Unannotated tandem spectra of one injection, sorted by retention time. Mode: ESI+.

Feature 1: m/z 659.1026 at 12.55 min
108.083 / 153; 115.008 / 146; 145.018 / 189; 186.119 / 153; 189.066 / 169;
358.286 / 155; 373.111 / 146; 386.229 / 161; 446.795 / 153; 447.287 / 185;
473.290 / 159; 497.320 / 212; 582.345 / 189; 621.418 / 203; 655.425 / 195;
656.643 / 148; 657.096 / 179; 659.100 / 999

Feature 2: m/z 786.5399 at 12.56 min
117.094 / 53; 137.103 / 52; 157.129 / 74; 175.131 / 61; 184.072 / 92;
238.086 / 50; 284.200 / 53; 291.217 / 65; 367.261 / 57; 389.251 / 80;
447.299 / 57; 524.489 / 50; 564.368 / 49; 605.523 / 86; 605.555 / 62;
621.399 / 52; 783.518 / 62; 786.531 / 999

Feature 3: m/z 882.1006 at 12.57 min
115.077 / 79; 117.091 / 105; 176.088 / 77; 177.124 / 75; 206.136 / 79;
224.110 / 69; 262.200 / 74; 314.116 / 72; 325.207 / 75; 338.190 / 79;
391.323 / 76; 425.285 / 80; 510.592 / 74; 556.492 / 77; 570.861 / 70;
582.998 / 83; 840.198 / 72; 882.093 / 999

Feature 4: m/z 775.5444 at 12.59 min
157.106 / 561; 175.134 / 999; 184.077 / 305; 186.125 / 752; 233.173 / 405;
313.197 / 298; 331.205 / 282; 389.249 / 726; 447.290 / 719; 448.296 / 261;
505.332 / 808; 563.374 / 503; 619.410 / 282; 620.398 / 312; 621.409 / 496;
622.429 / 275; 679.459 / 438; 738.500 / 272

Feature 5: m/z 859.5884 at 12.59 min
99.083 / 59; 117.094 / 87; 137.110 / 61; 145.095 / 61; 186.129 / 86;
188.077 / 57; 267.166 / 65; 283.036 / 59; 288.692 / 59; 409.360 / 61;
447.311 / 56; 591.321 / 56; 651.424 / 69; 667.402 / 85; 707.430 / 64;
737.444 / 59; 857.084 / 78; 859.587 / 999

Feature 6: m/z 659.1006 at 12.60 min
137.101 / 112; 173.095 / 102; 186.127 / 113; 187.054 / 107; 201.163 / 101;
205.140 / 102; 222.164 / 108; 233.075 / 116; 265.254 / 101; 306.164 / 102;
377.753 / 104; 378.241 / 107; 430.302 / 104; 556.286 / 130; 656.929 / 110;
657.092 / 252; 657.501 / 118; 659.098 / 999

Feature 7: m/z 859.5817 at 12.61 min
115.076 / 51; 117.091 / 54; 150.119 / 55; 201.135 / 58; 244.165 / 63;
273.185 / 56; 310.992 / 59; 374.226 / 58; 421.206 / 55; 526.348 / 54;
535.325 / 67; 549.948 / 52; 607.615 / 61; 692.984 / 56; 756.119 / 60;
785.942 / 60; 809.885 / 52; 859.583 / 999

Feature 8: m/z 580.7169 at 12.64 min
97.069 / 190; 137.105 / 193; 146.065 / 205; 165.088 / 205; 189.096 / 190;
227.168 / 218; 257.241 / 193; 391.212 / 221; 411.237 / 196; 417.864 / 193;
463.295 / 245; 491.345 / 196; 538.255 / 224; 574.375 / 215; 578.700 / 193;
578.964 / 196; 579.037 / 374; 580.716 / 999

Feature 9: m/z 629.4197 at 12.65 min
115.080 / 106; 131.091 / 114; 137.045 / 111; 162.917 / 108; 175.131 / 306;
233.195 / 109; 255.161 / 112; 381.234 / 242; 435.252 / 134; 439.282 / 114;
447.295 / 159; 492.255 / 125; 565.351 / 123; 605.733 / 122; 608.450 / 120;
610.356 / 109; 627.416 / 164; 629.413 / 999

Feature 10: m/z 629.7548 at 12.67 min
175.080 / 79; 175.128 / 133; 196.069 / 85; 204.090 / 87; 233.173 / 128;
297.153 / 82; 316.229 / 83; 378.226 / 98; 429.278 / 83; 435.249 / 116;
446.270 / 108; 447.292 / 146; 448.298 / 117; 542.071 / 83; 563.367 / 104;
591.094 / 82; 627.415 / 137; 629.746 / 999

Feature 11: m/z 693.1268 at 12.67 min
175.132 / 111; 233.175 / 93; 309.310 / 76; 341.941 / 85; 405.255 / 85;
472.252 / 75; 482.278 / 78; 552.522 / 263; 553.529 / 75; 600.860 / 87;
621.404 / 94; 664.459 / 76; 690.687 / 76; 690.763 / 122; 690.954 / 117;
691.438 / 88; 691.497 / 105; 693.124 / 999

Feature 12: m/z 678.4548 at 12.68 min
109.095 / 432; 117.091 / 999; 118.093 / 364; 137.098 / 490; 146.087 / 378;
157.122 / 446; 193.121 / 359; 207.066 / 349; 264.265 / 480; 342.802 / 383;
437.928 / 354; 449.264 / 378; 488.478 / 456; 506.499 / 407; 538.508 / 543;
577.896 / 344; 664.752 / 369; 676.112 / 465

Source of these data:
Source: Homo sapiens
MS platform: maXis
Run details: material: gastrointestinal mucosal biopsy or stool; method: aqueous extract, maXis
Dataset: Human dataset
Keywords: Human, Gastrointestinal tract
Repository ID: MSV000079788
